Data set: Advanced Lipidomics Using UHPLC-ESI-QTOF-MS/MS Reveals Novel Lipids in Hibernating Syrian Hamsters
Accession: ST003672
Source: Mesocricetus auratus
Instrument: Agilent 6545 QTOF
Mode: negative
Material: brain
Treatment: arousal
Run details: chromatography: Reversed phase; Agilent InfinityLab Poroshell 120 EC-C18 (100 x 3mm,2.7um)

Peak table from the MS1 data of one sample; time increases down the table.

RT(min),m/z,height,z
12.31,755.571,8.0e2,-
12.31,1445.944,7.5e2,1
12.32,696.606,4.6e3,-
12.32,752.676,3.8e3,1
12.32,743.612,1.0e3,1
12.32,721.597,9.8e2,-
12.32,565.438,8.6e2,-
12.33,729.635,3.4e3,1
12.33,774.622,2.4e3,-
12.33,779.635,2.2e3,-
12.33,702.614,2.2e3,1
12.33,780.635,2.1e3,1
12.33,728.628,1.5e3,-
12.33,660.629,9.8e2,-
12.33,737.638,7.7e2,-
12.34,670.590,3.3e3,1
12.34,748.606,2.6e3,1
12.34,664.623,2.4e3,1
12.34,734.663,1.7e3,1
12.34,727.620,1.6e3,-
12.34,666.637,1.6e3,1
12.34,700.602,1.5e3,1
12.34,652.606,1.4e3,-
12.34,1493.943,1.4e3,1
12.34,703.573,1.0e3,-
12.34,1032.798,1.0e3,-
12.34,634.612,9.8e2,-
12.34,675.541,8.4e2,-
12.35,1471.962,3.0e3,1
12.35,878.684,1.9e3,1
12.35,759.643,1.5e3,-
12.35,732.625,1.4e3,-
12.35,905.703,1.0e3,-
12.35,880.995,7.1e2,-
12.35,842.707,4.9e3,1
12.35,240.968,1.7e3,-
12.35,902.729,1.4e3,1
12.35,1008.798,1.3e3,-
12.36,866.624,2.7e3,1
12.36,890.689,2.2e3,-
